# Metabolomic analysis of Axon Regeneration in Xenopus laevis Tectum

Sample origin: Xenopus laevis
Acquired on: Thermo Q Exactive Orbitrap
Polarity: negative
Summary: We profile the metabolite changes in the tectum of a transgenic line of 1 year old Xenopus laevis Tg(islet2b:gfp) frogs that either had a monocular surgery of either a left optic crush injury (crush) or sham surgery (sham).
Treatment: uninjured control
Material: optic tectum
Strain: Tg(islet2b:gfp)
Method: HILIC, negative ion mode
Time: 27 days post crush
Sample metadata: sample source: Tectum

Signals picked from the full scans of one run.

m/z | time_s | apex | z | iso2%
179.8633 | 221 | 7.6e3 | - | -
436.0717 | 221 | 6.4e3 | - | -
87.7245 | 221 | 5.9e3 | - | -
91.8757 | 221 | 4.8e3 | - | -
121.9120 | 221 | 4.7e3 | - | -
239.7932 | 221 | 3.6e3 | - | -
789.5105 | 221 | 3.5e3 | - | -
230.9860 | 221 | 3.4e3 | - | -
90.0086 | 221 | 3.1e3 | - | -
92.9268 | 222 | 1.0e4 | - | -
248.9733 | 222 | 3.7e3 | - | -
192.0509 | 222 | 3.4e3 | - | -
107.9927 | 223 | 6.0e4 | - | -
93.0067 | 223 | 5.7e4 | - | -
105.0182 | 223 | 4.6e4 | - | -
159.8686 | 223 | 4.0e4 | - | -
195.8056 | 223 | 1.8e4 | - | -
132.8636 | 223 | 1.7e4 | - | -
245.9474 | 223 | 1.4e4 | - | -
80.9731 | 223 | 1.4e4 | - | -
238.8582 | 223 | 1.2e4 | - | -
88.0028 | 223 | 8.9e3 | - | -
172.0644 | 223 | 6.8e3 | - | -
210.0710 | 223 | 6.7e3 | - | -
180.8780 | 223 | 6.5e3 | - | -
117.0182 | 223 | 6.3e3 | - | -
160.8456 | 223 | 5.6e3 | - | -
301.1002 | 223 | 5.3e3 | - | -
158.0715 | 223 | 4.9e3 | - | -
181.8382 | 223 | 4.6e3 | - | -
191.9284 | 223 | 4.6e3 | - | -
132.8514 | 223 | 4.6e3 | - | -
256.8222 | 223 | 4.3e3 | - | -
138.0187 | 223 | 4.3e3 | - | -
222.8037 | 223 | 4.0e3 | - | -
172.1001 | 223 | 3.6e3 | - | -
233.9305 | 223 | 3.5e3 | - | -
126.9349 | 224 | 1.7e4 | - | -
225.8971 | 224 | 7.8e3 | - | -
173.0844 | 225 | 5.7e4 | - | -
235.9260 | 225 | 3.3e4 | - | -
177.8649 | 225 | 3.1e4 | - | -
91.0043 | 225 | 2.2e4 | - | -
224.8034 | 225 | 1.8e4 | - | -
172.0796 | 225 | 4.6e3 | - | -
164.9278 | 225 | 4.3e3 | - | -
117.0196 | 225 | 3.4e3 | - | -
112.9967 | 225 | 3.0e3 | - | -
119.9927 | 225 | 2.7e3 | - | -
172.0842 | 226 | 3.5e4 | - | -
172.0836 | 226 | 3.5e4 | - | -
156.0559 | 226 | 2.0e4 | - | -
201.1223 | 226 | 1.3e4 | - | -
196.8524 | 227 | 2.9e3 | - | -
91.0113 | 229 | 3.3e3 | - | -
84.9894 | 230 | 2.2e4 | - | -
224.9826 | 230 | 1.7e4 | - | -
148.9514 | 230 | 1.6e4 | - | -
114.9887 | 230 | 1.6e4 | - | -
199.7992 | 230 | 6.3e3 | - | -
789.5375 | 230 | 5.1e3 | - | -
288.0880 | 230 | 5.0e3 | - | -
172.0725 | 230 | 2.8e3 | - | -
189.9311 | 231 | 5.0e4 | - | -
180.8990 | 231 | 4.1e4 | - | -
105.0182 | 231 | 3.8e4 | - | -
142.8957 | 231 | 3.0e4 | - | -
102.9557 | 231 | 2.2e4 | - | -
164.0040 | 231 | 1.6e4 | - | -
195.8056 | 231 | 1.6e4 | - | -
131.0352 | 231 | 4.0e3 | - | -
220.1000 | 231 | 3.5e3 | - | -
105.9593 | 232 | 1.9e4 | - | -
179.8617 | 232 | 1.7e4 | - | -
181.8603 | 232 | 8.4e3 | - | -
172.1105 | 232 | 5.4e3 | - | -
233.8273 | 232 | 4.4e3 | - | -
789.5221 | 232 | 4.1e3 | - | -
350.0081 | 232 | 3.1e3 | - | -
102.9009 | 232 | 3.0e3 | - | -
201.8970 | 232 | 2.9e3 | - | -
197.8027 | 233 | 2.1e4 | - | -
197.8131 | 234 | 1.6e4 | - | -
199.8108 | 234 | 2.9e3 | - | -
172.0651 | 235 | 2.6e3 | - | -
142.8957 | 236 | 2.4e4 | - | -
112.9828 | 237 | 1.2e4 | - | -
148.9515 | 237 | 9.7e3 | - | -
181.8602 | 238 | 5.9e3 | - | -
196.8109 | 240 | 5.9e4 | - | -
468.0780 | 240 | 3.8e3 | - | -
425.2043 | 240 | 3.3e3 | - | -
221.8523 | 241 | 4.7e4 | - | -
142.8957 | 241 | 2.8e4 | - | -
224.8034 | 241 | 2.3e4 | - | -
102.9557 | 241 | 2.1e4 | - | -
174.9554 | 241 | 2.0e4 | - | -
258.9161 | 241 | 1.1e4 | - | -
316.9482 | 241 | 1.1e4 | - | -
163.8462 | 241 | 9.7e3 | - | -
